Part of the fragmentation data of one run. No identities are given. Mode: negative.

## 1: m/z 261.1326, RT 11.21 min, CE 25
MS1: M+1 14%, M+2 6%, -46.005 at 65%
78.948 | 3.9 / 99.991 | 3.5 / 125.095 | 47.4 /
126.903 | 21.4 / 146.922 | 4.0 / 187.096 | 100.0 /
214.925 | 10.6 / 261.133 | 58.4

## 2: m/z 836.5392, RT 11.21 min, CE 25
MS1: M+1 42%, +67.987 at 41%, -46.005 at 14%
114.854 | 5.2 / 180.205 | 5.3 / 224.873 | 5.5 /
283.262 | 35.3 / 305.246 | 100.0 / 768.548 | 50.3

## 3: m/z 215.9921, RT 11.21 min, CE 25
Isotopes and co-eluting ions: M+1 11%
144.007 | 2.3 / 215.991 | 100.0

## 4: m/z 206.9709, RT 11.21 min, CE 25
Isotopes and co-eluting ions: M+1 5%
118.991 | 15.7 / 121.028 | 4.2 / 138.999 | 1.9 /
139.006 | 2.0 / 161.044 | 2.6 / 162.981 | 100.0 /
163.075 | 1.4 / 164.894 | 6.1 / 206.971 | 44.6

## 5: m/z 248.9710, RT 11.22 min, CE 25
112.984 | 100.0 / 136.908 | 2.3 / 180.911 | 13.0 /
180.971 | 1.4 / 198.922 | 1.1 / 229.264 | 1.2 /
248.971 | 66.5

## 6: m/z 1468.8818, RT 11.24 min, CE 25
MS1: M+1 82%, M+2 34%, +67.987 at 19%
75.007 | 14.7 / 82.057 | 13.2 / 87.007 | 41.8 /
154.050 | 14.7 / 158.044 | 15.8 / 262.089 | 12.3 /
306.082 | 100.0 / 693.834 | 10.3 / 1132.698 | 12.1 /
1468.861 | 37.3

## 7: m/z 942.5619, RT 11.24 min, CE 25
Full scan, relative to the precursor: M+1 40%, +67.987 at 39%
110.934 | 5.0 / 112.984 | 100.0 / 168.042 | 3.1 /
180.971 | 4.2 / 450.463 | 3.2 / 625.764 | 3.9 /
784.711 | 3.4 / 791.766 | 3.5

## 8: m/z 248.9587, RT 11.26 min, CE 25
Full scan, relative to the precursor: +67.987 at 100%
112.984 | 100.0 / 136.908 | 2.8 / 180.910 | 12.9 /
180.971 | 1.9 / 231.182 | 1.2

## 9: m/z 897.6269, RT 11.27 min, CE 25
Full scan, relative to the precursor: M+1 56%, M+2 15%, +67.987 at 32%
112.984 | 100.0 / 125.896 | 4.0 / 287.827 | 3.2 /
353.271 | 3.7 / 635.096 | 3.3 / 769.612 | 16.5

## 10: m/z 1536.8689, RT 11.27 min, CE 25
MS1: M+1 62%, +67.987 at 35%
149.772 | 49.4 / 183.964 | 50.5 / 227.007 | 52.1 /
228.798 | 100.0 / 301.526 | 51.5 / 306.082 | 83.3 /
328.064 | 63.0 / 342.929 | 52.7 / 552.926 | 49.9 /
877.190 | 48.9

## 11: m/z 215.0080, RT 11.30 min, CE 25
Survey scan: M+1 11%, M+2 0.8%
214.959 | 0.6 / 215.008 | 100.0 / 215.047 | 0.7 /
215.057 | 0.8

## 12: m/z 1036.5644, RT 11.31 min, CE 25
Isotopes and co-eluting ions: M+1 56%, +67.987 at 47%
112.984 | 100.0 / 142.852 | 2.1 / 153.119 | 1.9 /
180.897 | 2.1 / 180.971 | 10.6 / 216.877 | 1.9 /
248.898 | 2.9 / 248.958 | 7.2 / 567.659 | 1.8 /
1012.753 | 2.0

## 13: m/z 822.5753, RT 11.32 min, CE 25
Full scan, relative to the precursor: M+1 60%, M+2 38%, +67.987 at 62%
201.130 | 2.0 / 227.202 | 2.2 / 229.733 | 2.5 /
281.247 | 100.0 / 283.262 | 27.7 / 307.377 | 1.9 /
352.370 | 2.2 / 508.338 | 5.4 / 772.581 | 40.3

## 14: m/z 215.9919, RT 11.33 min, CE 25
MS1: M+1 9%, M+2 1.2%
144.007 | 1.9 / 215.992 | 100.0

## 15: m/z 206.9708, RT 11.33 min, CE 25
118.991 | 16.1 / 121.028 | 2.5 / 139.006 | 1.3 /
161.044 | 1.4 / 162.981 | 100.0 / 163.110 | 1.3 /
164.893 | 4.7 / 206.971 | 44.2

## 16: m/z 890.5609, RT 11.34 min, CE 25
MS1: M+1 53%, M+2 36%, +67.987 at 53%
102.955 | 100.0 / 201.951 | 3.7 / 281.248 | 4.5 /
305.220 | 4.0 / 343.168 | 3.1 / 581.418 | 4.9 /
772.577 | 5.1

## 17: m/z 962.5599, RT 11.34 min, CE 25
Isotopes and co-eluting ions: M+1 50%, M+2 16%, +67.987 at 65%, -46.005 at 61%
104.952 | 3.7 / 118.965 | 4.5 / 146.959 | 28.9 /
174.954 | 100.0 / 243.046 | 2.9 / 617.045 | 3.7 /
881.015 | 4.1

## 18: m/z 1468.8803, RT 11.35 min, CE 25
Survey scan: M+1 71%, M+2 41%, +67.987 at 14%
120.151 | 27.0 / 138.056 | 25.9 / 231.267 | 34.2 /
306.081 | 100.0 / 878.164 | 23.9 / 1186.894 | 28.3 /
1222.939 | 27.5 / 1466.533 | 26.9

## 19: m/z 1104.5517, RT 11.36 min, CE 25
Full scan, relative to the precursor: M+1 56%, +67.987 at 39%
112.984 | 100.0 / 136.908 | 8.1 / 180.898 | 6.1 /
180.971 | 19.5 / 248.958 | 30.1 / 354.919 | 4.3 /
612.946 | 4.1 / 629.800 | 4.8 / 685.365 | 4.2 /
833.237 | 4.9

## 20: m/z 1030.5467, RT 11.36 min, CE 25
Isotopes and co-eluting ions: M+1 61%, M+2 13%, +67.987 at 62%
79.100 | 3.3 / 146.959 | 13.5 / 147.160 | 3.2 /
152.855 | 3.2 / 174.954 | 100.0 / 242.942 | 12.6 /
302.710 | 2.9 / 431.968 | 3.3 / 456.082 | 3.6 /
849.751 | 4.5

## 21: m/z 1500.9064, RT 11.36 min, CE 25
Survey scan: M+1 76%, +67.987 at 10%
81.669 | 33.6 / 87.007 | 35.5 / 108.262 | 47.1 /
110.931 | 42.7 / 266.160 | 41.2 / 290.108 | 38.3 /
299.698 | 34.2 / 301.558 | 100.0 / 306.081 | 71.7 /
540.926 | 41.6

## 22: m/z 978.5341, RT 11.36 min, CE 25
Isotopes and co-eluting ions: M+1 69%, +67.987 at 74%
102.914 | 6.6 / 102.922 | 6.8 / 102.947 | 33.9 /
104.946 | 6.5 / 112.984 | 6.8 / 146.937 | 100.0 /
190.926 | 49.8 / 261.932 | 9.0 / 695.683 | 7.8 /
755.332 | 7.6

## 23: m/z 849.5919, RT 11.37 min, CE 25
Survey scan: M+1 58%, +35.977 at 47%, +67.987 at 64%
166.949 | 88.1 / 220.795 | 83.2 / 372.319 | 95.7 /
636.331 | 100.0

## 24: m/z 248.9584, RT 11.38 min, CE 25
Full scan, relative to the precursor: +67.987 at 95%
112.984 | 100.0 / 136.908 | 1.8 / 144.885 | 1.6 /
153.106 | 1.3 / 154.971 | 1.5 / 180.911 | 11.9 /
227.276 | 3.6

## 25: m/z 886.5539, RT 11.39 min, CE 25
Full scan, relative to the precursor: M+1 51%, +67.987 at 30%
96.958 | 41.6 / 133.825 | 15.5 / 156.202 | 14.8 /
283.242 | 45.7 / 311.294 | 71.1 / 327.230 | 100.0 /
574.378 | 13.0 / 720.049 | 16.6 / 786.189 | 17.5 /
818.574 | 73.6

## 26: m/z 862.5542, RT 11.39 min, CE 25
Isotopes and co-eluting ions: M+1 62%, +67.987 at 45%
216.001 | 5.1 / 279.231 | 20.5 / 283.263 | 38.6 /
331.263 | 100.0 / 480.304 | 8.5 / 726.537 | 16.6 /
794.564 | 47.6 / 852.147 | 6.3

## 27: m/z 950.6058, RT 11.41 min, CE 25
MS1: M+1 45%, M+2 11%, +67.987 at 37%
94.923 | 4.9 / 110.924 | 6.0 / 112.984 | 100.0 /
227.908 | 5.6 / 232.771 | 5.9 / 570.122 | 6.4 /
663.096 | 5.6 / 929.182 | 6.0

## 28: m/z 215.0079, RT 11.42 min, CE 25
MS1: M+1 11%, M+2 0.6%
214.958 | 0.7 / 215.008 | 100.0 / 215.056 | 0.7 /
215.127 | 0.5

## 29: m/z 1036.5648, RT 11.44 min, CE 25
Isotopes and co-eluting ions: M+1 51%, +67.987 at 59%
107.914 | 7.0 / 112.984 | 100.0 / 148.945 | 6.4 /
180.972 | 9.0

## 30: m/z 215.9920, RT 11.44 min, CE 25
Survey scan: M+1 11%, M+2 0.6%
144.007 | 2.1 / 215.992 | 100.0

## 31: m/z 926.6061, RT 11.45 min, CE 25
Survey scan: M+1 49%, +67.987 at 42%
110.904 | 4.3 / 112.984 | 100.0 / 174.168 | 4.5 /
227.125 | 9.5 / 227.149 | 8.9 / 230.991 | 4.4 /
733.406 | 4.5

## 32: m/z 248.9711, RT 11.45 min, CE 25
112.984 | 100.0 / 136.908 | 3.1 / 180.911 | 12.7 /
180.971 | 2.1 / 181.047 | 1.3 / 229.264 | 1.5 /
248.971 | 87.4

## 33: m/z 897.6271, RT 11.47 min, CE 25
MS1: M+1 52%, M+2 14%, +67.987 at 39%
86.097 | 3.3 / 105.091 | 3.0 / 112.984 | 100.0 /
221.859 | 3.0 / 493.699 | 3.9 / 769.617 | 8.8

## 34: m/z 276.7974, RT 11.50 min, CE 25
101.096 | 1.9 / 126.903 | 38.4 / 144.883 | 2.7 /
162.970 | 2.0 / 174.954 | 3.1 / 231.887 | 2.0 /
276.797 | 100.0

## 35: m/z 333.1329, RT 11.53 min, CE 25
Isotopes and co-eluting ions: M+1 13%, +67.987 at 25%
112.984 | 19.5 / 152.892 | 4.3 / 174.955 | 4.1 /
196.883 | 22.8 / 220.880 | 3.9 / 264.871 | 7.7 /
265.146 | 100.0

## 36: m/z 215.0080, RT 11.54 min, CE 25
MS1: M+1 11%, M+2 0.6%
214.958 | 0.8 / 215.008 | 100.0 / 215.047 | 0.6 /
215.056 | 0.6

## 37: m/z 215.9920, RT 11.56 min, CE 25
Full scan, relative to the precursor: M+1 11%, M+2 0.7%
144.007 | 2.3 / 215.991 | 100.0

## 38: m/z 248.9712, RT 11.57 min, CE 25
112.984 | 100.0 / 136.908 | 3.4 / 154.973 | 1.1 /
180.911 | 13.3 / 180.971 | 2.2 / 248.971 | 75.9

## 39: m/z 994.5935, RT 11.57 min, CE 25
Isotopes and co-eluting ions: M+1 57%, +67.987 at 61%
112.984 | 100.0 / 180.971 | 6.5 / 221.058 | 3.0 /
467.323 | 3.0 / 768.435 | 3.3 / 858.501 | 2.7

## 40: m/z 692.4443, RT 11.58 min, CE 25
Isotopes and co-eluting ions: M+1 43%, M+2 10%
126.903 | 100.0 / 144.869 | 1.6 / 147.148 | 1.7 /
360.012 | 1.6 / 491.470 | 1.6 / 646.530 | 2.1

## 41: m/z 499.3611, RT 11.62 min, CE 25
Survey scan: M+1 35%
125.095 | 98.8 / 158.977 | 19.1 / 174.954 | 9.8 /
187.096 | 55.2 / 226.965 | 19.0 / 243.122 | 55.7 /
255.231 | 100.0 / 261.133 | 58.6 / 294.886 | 18.8 /
499.364 | 55.4

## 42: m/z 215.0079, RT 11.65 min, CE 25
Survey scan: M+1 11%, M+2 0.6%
214.959 | 0.7 / 214.969 | 0.5 / 215.008 | 100.0 /
215.047 | 0.5 / 215.057 | 0.8

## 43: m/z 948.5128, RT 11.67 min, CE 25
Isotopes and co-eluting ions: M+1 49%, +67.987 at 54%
110.922 | 4.4 / 112.984 | 33.3 / 126.903 | 6.3 /
226.800 | 14.1 / 281.246 | 100.0 / 283.263 | 35.4 /
480.308 | 7.0 / 676.356 | 5.6 / 744.551 | 90.3 /
812.535 | 17.8

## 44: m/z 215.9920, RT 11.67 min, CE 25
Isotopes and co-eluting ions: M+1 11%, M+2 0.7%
144.007 | 2.3 / 215.992 | 100.0

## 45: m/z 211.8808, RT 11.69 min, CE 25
126.903 | 100.0 / 145.882 | 1.1 / 168.043 | 1.9 /
184.042 | 1.2 / 211.881 | 24.1

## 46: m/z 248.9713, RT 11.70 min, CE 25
112.984 | 100.0 / 136.908 | 3.1 / 180.911 | 13.2 /
180.971 | 1.1 / 248.971 | 79.4

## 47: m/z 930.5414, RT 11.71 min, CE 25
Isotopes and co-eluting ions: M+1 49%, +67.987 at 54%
110.926 | 4.8 / 112.984 | 5.8 / 259.242 | 6.1 /
303.231 | 100.0 / 311.294 | 40.8 / 508.339 | 8.7 /
554.619 | 4.8 / 693.531 | 5.2 / 794.563 | 71.3 /
862.564 | 7.9

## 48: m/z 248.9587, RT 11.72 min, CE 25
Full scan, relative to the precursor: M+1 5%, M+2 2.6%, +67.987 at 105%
112.984 | 100.0 / 136.908 | 3.4 / 180.911 | 10.9 /
180.971 | 1.6

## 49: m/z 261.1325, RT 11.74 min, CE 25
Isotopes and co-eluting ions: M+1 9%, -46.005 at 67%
87.112 | 3.0 / 125.095 | 46.4 / 126.903 | 18.2 /
187.096 | 100.0 / 208.253 | 3.3 / 214.924 | 7.9 /
261.132 | 54.8

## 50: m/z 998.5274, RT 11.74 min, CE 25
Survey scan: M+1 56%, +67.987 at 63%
102.955 | 10.0 / 112.984 | 43.4 / 303.230 | 100.0 /
311.295 | 21.3 / 386.728 | 10.2 / 416.165 | 9.9 /
465.515 | 9.4 / 509.362 | 10.3 / 794.565 | 60.2 /
862.532 | 13.5

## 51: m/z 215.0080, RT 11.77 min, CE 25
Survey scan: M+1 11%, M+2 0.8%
214.959 | 0.7 / 215.008 | 100.0 / 215.047 | 0.6 /
215.057 | 0.7 / 215.127 | 0.6

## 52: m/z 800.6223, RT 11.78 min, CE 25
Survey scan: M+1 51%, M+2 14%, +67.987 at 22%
89.023 | 18.1 / 101.023 | 20.7 / 119.034 | 18.7 /
200.100 | 15.9 / 253.793 | 17.0 / 254.207 | 16.6 /
544.538 | 15.8 / 561.493 | 16.2 / 592.565 | 100.0 /
754.618 | 95.7

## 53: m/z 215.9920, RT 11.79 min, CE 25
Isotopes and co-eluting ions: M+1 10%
144.007 | 2.3 / 215.992 | 100.0

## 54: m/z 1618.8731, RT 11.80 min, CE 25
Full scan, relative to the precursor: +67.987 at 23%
78.663 | 33.4 / 110.926 | 39.6 / 123.501 | 36.0 /
135.544 | 35.0 / 227.706 | 90.6 / 301.550 | 52.0 /
306.081 | 100.0 / 362.175 | 32.5 / 557.559 | 33.6 /
1602.418 | 35.6

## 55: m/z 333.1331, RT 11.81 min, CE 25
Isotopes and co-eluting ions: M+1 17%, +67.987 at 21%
110.929 | 3.7 / 112.984 | 18.6 / 144.885 | 3.8 /
196.884 | 14.2 / 220.882 | 4.3 / 248.960 | 3.5 /
265.146 | 100.0

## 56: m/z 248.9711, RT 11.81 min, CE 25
112.984 | 100.0 / 136.908 | 2.6 / 154.972 | 1.2 /
180.910 | 11.0 / 229.268 | 1.4 / 248.971 | 78.5

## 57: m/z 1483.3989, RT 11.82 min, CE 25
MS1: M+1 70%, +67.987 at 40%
87.007 | 32.8 / 101.023 | 9.4 / 113.023 | 7.6 /
116.033 | 6.8 / 154.049 | 5.6 / 158.044 | 16.7 /
218.065 | 6.7 / 262.091 | 7.0 / 306.081 | 100.0 /
1175.810 | 9.8

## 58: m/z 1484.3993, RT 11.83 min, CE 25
75.007 | 7.2 / 87.007 | 39.6 / 101.023 | 10.8 /
116.034 | 8.2 / 154.049 | 7.3 / 158.044 | 20.0 /
262.091 | 8.0 / 306.081 | 100.0 / 307.084 | 15.5 /
1176.811 | 8.8

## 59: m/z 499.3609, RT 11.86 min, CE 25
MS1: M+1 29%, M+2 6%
125.095 | 93.1 / 158.977 | 19.7 / 187.096 | 47.9 /
226.965 | 11.7 / 229.137 | 12.9 / 243.123 | 44.6 /
255.231 | 100.0 / 261.132 | 51.7 / 294.884 | 22.7 /
499.363 | 46.8

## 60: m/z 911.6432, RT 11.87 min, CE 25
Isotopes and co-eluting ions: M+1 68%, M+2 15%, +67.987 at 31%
100.261 | 6.8 / 104.210 | 6.1 / 112.984 | 100.0 /
228.609 | 12.2 / 301.533 | 8.7 / 741.816 | 7.2 /
783.630 | 12.2

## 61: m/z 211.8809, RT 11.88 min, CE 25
86.005 | 1.1 / 126.903 | 100.0 / 143.020 | 1.1 /
211.881 | 19.9

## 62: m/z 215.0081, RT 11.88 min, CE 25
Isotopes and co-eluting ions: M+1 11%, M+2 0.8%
214.958 | 0.9 / 215.008 | 100.0 / 215.071 | 0.5 /
215.127 | 0.5

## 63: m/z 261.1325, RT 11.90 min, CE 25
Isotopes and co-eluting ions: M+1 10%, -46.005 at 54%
125.095 | 36.7 / 126.903 | 19.0 / 128.056 | 3.0 /
146.922 | 3.6 / 187.096 | 100.0 / 197.204 | 3.2 /
214.925 | 7.2 / 226.768 | 9.0 / 244.818 | 3.5 /
261.133 | 48.4

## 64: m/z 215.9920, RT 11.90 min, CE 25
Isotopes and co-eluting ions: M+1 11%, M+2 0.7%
144.007 | 2.1 / 215.992 | 100.0

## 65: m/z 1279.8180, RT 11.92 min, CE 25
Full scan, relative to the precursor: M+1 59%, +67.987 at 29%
87.007 | 19.9 / 112.984 | 23.3 / 273.738 | 22.0 /
306.080 | 100.0 / 682.247 | 20.2 / 798.077 | 28.1 /
901.616 | 20.1 / 909.185 | 19.1 / 1116.070 | 19.5 /
1279.801 | 48.4

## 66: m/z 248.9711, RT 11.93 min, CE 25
112.984 | 100.0 / 136.908 | 2.1 / 180.911 | 12.6 /
180.971 | 1.8 / 248.971 | 61.8

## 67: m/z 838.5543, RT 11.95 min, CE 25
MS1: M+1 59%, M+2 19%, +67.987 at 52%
264.257 | 7.0 / 279.231 | 100.0 / 307.263 | 7.8 /
311.293 | 30.1 / 334.730 | 7.3 / 456.882 | 7.0 /
625.232 | 6.8 / 707.110 | 7.6 / 770.566 | 47.8

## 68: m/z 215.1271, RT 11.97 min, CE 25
214.959 | 0.5 / 214.969 | 0.5 / 215.008 | 100.0 /
215.047 | 0.6 / 215.057 | 0.9 / 215.126 | 0.6

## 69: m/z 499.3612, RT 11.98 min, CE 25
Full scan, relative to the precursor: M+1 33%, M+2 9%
125.095 | 79.7 / 158.977 | 21.7 / 187.096 | 46.6 /
226.964 | 24.6 / 227.736 | 12.3 / 243.123 | 43.9 /
255.231 | 100.0 / 261.133 | 47.9 / 294.888 | 26.0 /
499.363 | 46.1

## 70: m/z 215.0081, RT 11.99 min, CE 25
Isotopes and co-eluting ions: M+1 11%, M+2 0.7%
214.958 | 0.6 / 215.008 | 100.0 / 215.047 | 0.7 /
215.056 | 0.8

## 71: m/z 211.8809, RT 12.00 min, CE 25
126.903 | 100.0 / 211.881 | 21.7

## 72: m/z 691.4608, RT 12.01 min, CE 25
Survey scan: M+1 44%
110.931 | 3.1 / 126.903 | 100.0 / 252.913 | 2.8 /
645.529 | 5.7

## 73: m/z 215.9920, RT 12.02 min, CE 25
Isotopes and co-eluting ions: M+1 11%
144.007 | 2.3 / 215.992 | 100.0

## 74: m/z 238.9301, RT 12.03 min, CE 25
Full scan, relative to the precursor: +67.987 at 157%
96.958 | 4.0 / 102.955 | 100.0 / 112.984 | 6.8 /
126.903 | 17.3 / 151.109 | 2.8 / 170.882 | 3.3 /
171.009 | 3.6 / 180.911 | 2.6 / 195.100 | 3.8 /
195.138 | 7.1

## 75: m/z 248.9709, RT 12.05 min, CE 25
112.984 | 100.0 / 136.907 | 2.9 / 180.911 | 10.6 /
180.971 | 2.4 / 248.971 | 75.6

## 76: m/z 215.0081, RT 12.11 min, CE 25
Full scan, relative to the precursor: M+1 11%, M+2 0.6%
214.959 | 0.7 / 215.008 | 100.0 / 215.047 | 0.5 /
215.057 | 0.7 / 215.127 | 0.5

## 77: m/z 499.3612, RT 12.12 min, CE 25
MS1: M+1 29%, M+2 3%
125.095 | 90.0 / 158.976 | 24.8 / 187.096 | 57.4 /
226.816 | 21.4 / 226.963 | 15.9 / 243.123 | 36.3 /
255.231 | 100.0 / 261.132 | 53.4 / 294.885 | 29.4 /
499.364 | 43.9

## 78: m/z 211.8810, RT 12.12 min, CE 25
126.903 | 100.0 / 211.881 | 22.3

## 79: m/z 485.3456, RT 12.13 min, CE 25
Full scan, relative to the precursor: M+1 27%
82.979 | 10.4 / 87.927 | 11.8 / 110.925 | 13.2 /
111.080 | 68.5 / 140.971 | 14.0 / 173.079 | 34.4 /
229.106 | 37.8 / 247.117 | 45.6 / 255.231 | 100.0 /
485.348 | 29.8

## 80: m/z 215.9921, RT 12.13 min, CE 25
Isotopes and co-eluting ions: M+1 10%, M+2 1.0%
144.007 | 2.5 / 215.992 | 100.0

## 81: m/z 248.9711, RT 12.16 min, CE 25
112.984 | 100.0 / 126.903 | 1.1 / 136.908 | 3.3 /
180.911 | 10.0 / 180.971 | 1.0 / 248.971 | 54.3

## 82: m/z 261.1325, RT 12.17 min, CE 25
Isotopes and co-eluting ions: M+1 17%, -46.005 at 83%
90.932 | 4.4 / 124.946 | 4.7 / 125.095 | 41.3 /
126.903 | 27.8 / 169.085 | 5.3 / 187.096 | 100.0 /
214.925 | 7.2 / 215.005 | 4.8 / 244.899 | 3.4 /
261.133 | 46.0

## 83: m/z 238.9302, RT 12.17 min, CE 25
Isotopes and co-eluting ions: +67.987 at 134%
96.958 | 4.2 / 102.955 | 100.0 / 112.984 | 6.9 /
124.151 | 3.5 / 126.903 | 19.6 / 168.036 | 3.7 /
170.882 | 4.7 / 171.010 | 4.1 / 195.100 | 3.1 /
195.137 | 8.7

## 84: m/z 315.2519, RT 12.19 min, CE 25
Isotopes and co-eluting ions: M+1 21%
112.984 | 4.8 / 126.903 | 1.7 / 141.125 | 1.7 /
144.875 | 1.9 / 178.897 | 3.1 / 178.956 | 4.3 /
246.881 | 2.4 / 246.943 | 4.6 / 287.219 | 2.6 /
315.252 | 100.0

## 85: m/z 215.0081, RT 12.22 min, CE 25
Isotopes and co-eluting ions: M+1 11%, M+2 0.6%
214.958 | 0.7 / 215.008 | 100.0 / 215.056 | 0.6 /
215.126 | 0.5

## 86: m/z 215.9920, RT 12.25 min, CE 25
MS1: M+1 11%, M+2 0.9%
144.007 | 2.2 / 215.992 | 100.0

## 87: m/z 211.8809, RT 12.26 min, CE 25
126.903 | 100.0 / 211.881 | 23.4

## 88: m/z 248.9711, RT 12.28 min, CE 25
112.984 | 100.0 / 136.908 | 3.6 / 180.911 | 11.3 /
180.971 | 1.5 / 248.971 | 64.5

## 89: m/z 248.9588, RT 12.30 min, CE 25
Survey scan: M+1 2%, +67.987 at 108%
112.984 | 100.0 / 136.908 | 2.6 / 180.911 | 11.7 /
180.971 | 2.1

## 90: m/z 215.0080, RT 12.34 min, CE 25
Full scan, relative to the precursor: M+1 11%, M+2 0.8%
214.959 | 0.5 / 214.969 | 0.5 / 215.008 | 100.0 /
215.047 | 0.6 / 215.057 | 1.0 / 215.127 | 0.6

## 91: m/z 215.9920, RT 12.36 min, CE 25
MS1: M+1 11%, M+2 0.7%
144.007 | 2.2 / 215.992 | 100.0

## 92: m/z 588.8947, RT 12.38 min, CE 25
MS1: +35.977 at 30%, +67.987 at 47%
82.086 | 41.7 / 112.984 | 92.5 / 173.955 | 39.9 /
248.958 | 100.0 / 265.273 | 36.3 / 497.190 | 43.4 /
542.988 | 49.4 / 571.132 | 46.8

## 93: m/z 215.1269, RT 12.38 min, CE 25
214.958 | 0.7 / 215.008 | 100.0 / 215.047 | 0.7 /
215.056 | 0.7 / 215.126 | 0.6

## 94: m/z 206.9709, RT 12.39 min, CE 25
118.991 | 15.0 / 121.028 | 4.3 / 138.999 | 1.5 /
161.044 | 1.2 / 162.981 | 100.0 / 163.003 | 1.7 /
164.894 | 7.2 / 169.895 | 1.1 / 180.130 | 1.0 /
206.971 | 43.7

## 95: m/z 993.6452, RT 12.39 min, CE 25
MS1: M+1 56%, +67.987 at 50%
112.984 | 100.0 / 180.971 | 9.5 / 301.531 | 3.2 /
797.649 | 19.7

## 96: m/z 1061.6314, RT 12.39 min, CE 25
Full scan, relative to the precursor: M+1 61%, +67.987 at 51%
110.924 | 1.3 / 112.984 | 100.0 / 136.908 | 1.6 /
180.897 | 1.4 / 180.971 | 9.9 / 248.959 | 9.2 /
735.971 | 1.1 / 797.646 | 1.9 / 808.357 | 1.3

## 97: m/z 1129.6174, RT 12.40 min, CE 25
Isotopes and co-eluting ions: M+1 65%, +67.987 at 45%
111.878 | 2.7 / 112.984 | 100.0 / 144.887 | 3.3 /
180.971 | 23.6 / 248.958 | 34.4 / 278.161 | 3.3 /
306.271 | 2.7 / 316.942 | 5.8 / 871.387 | 2.6 /
941.369 | 2.9

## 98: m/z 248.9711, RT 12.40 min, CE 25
112.984 | 100.0 / 136.908 | 2.1 / 180.911 | 10.0 /
180.971 | 1.5 / 248.971 | 84.2

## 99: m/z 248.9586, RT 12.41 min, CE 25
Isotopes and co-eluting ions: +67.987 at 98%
112.984 | 100.0 / 136.908 | 2.3 / 180.910 | 11.7 /
180.970 | 1.6

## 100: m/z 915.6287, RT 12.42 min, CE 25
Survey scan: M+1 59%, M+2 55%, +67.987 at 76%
81.882 | 3.8 / 86.908 | 3.5 / 102.955 | 100.0 /
119.107 | 3.5 / 128.958 | 4.4 / 141.068 | 3.5 /
697.259 | 4.1 / 771.633 | 8.8 / 797.651 | 20.5 /
882.526 | 4.6

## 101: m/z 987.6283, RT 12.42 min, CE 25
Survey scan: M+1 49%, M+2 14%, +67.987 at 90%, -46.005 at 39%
95.892 | 3.6 / 104.952 | 5.9 / 146.959 | 29.2 /
174.954 | 100.0 / 184.793 | 3.6 / 282.032 | 4.5 /
457.154 | 3.8 / 473.785 | 4.0

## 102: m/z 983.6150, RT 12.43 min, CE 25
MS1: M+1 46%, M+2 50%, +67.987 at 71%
102.955 | 100.0 / 112.984 | 25.9 / 137.154 | 8.4 /
170.942 | 11.5 / 197.026 | 7.6 / 797.652 | 36.9

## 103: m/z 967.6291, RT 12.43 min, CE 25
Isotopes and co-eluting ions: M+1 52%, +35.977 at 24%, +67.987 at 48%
112.984 | 100.0 / 124.026 | 1.2 / 140.173 | 1.4 /
154.916 | 1.9 / 180.972 | 8.4 / 228.227 | 2.9 /
236.066 | 1.3 / 240.731 | 1.4 / 679.978 | 1.4 /
771.632 | 18.3

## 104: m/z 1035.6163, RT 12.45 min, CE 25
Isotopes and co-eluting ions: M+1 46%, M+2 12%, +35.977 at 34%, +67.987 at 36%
112.984 | 100.0 / 180.971 | 7.9 / 248.959 | 8.4 /
771.632 | 3.5

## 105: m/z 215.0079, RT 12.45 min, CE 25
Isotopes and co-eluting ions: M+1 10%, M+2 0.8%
214.959 | 0.9 / 215.008 | 100.0 / 215.127 | 0.5

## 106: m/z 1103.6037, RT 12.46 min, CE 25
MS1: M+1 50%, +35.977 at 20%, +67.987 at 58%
98.887 | 3.4 / 112.984 | 100.0 / 180.897 | 4.0 /
180.972 | 20.2 / 229.153 | 4.2 / 238.175 | 2.9 /
248.959 | 30.3 / 316.947 | 3.7 / 495.607 | 3.4 /
1097.217 | 3.3

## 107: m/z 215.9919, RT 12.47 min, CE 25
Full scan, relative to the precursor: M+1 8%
144.007 | 2.4 / 215.992 | 100.0

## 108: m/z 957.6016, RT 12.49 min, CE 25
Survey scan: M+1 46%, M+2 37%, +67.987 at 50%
102.955 | 100.0 / 112.984 | 9.1 / 170.942 | 6.7 /
266.316 | 5.7 / 475.526 | 5.8 / 741.013 | 5.6 /
771.631 | 27.7 / 863.572 | 6.0

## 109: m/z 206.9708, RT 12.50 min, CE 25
118.991 | 14.4 / 121.028 | 4.2 / 139.005 | 1.6 /
161.043 | 1.5 / 162.981 | 100.0 / 163.111 | 1.3 /
164.893 | 4.9 / 206.971 | 42.3

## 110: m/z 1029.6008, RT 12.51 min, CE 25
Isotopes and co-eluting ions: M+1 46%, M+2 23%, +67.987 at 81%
104.952 | 5.0 / 146.960 | 8.9 / 174.954 | 100.0 /
208.816 | 3.2 / 242.942 | 15.9 / 295.740 | 3.7

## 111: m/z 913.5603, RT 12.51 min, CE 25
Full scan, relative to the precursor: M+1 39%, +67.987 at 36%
80.989 | 6.4 / 94.020 | 6.7 / 110.929 | 6.3 /
126.903 | 100.0 / 168.042 | 10.7 / 771.634 | 98.7

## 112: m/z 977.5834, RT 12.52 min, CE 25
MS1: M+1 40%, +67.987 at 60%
78.957 | 14.2 / 102.947 | 33.1 / 110.920 | 10.6 /
146.937 | 100.0 / 180.190 | 8.8 / 190.926 | 53.0 /
267.966 | 24.3 / 397.738 | 10.5 / 587.327 | 17.1 /
871.559 | 30.3

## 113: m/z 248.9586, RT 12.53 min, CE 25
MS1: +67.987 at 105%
112.984 | 100.0 / 126.903 | 1.3 / 136.908 | 2.5 /
180.911 | 9.5 / 180.971 | 1.4

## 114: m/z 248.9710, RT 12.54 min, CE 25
110.927 | 1.0 / 112.984 | 100.0 / 136.908 | 2.7 /
154.972 | 1.0 / 180.911 | 8.4 / 180.971 | 1.4 /
248.971 | 90.9

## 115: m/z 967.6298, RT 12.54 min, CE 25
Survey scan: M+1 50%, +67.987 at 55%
112.984 | 100.0 / 168.023 | 1.6 / 180.971 | 10.2 /
464.763 | 1.5 / 771.633 | 19.7

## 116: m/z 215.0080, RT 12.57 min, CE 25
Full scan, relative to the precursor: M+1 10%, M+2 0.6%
214.959 | 0.8 / 214.969 | 0.5 / 215.008 | 100.0 /
215.056 | 0.7

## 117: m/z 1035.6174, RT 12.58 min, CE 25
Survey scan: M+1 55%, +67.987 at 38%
112.984 | 100.0 / 147.869 | 5.5 / 180.970 | 11.2 /
248.957 | 8.1 / 565.872 | 7.4

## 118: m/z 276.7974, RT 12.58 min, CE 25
76.952 | 1.5 / 83.082 | 1.3 / 111.880 | 1.6 /
126.903 | 36.4 / 174.953 | 1.8 / 226.806 | 3.6 /
252.229 | 1.4 / 276.797 | 100.0

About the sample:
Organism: Mus musculus
Acquired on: Thermo Q Exactive Plus Orbitrap
Method: negative mode, reversed phase C18
Time: 16 weeks
Treatment: normal diet
Material: liver
Genotype: LBP overexpression knock-in (LBP KI/KI)
Sample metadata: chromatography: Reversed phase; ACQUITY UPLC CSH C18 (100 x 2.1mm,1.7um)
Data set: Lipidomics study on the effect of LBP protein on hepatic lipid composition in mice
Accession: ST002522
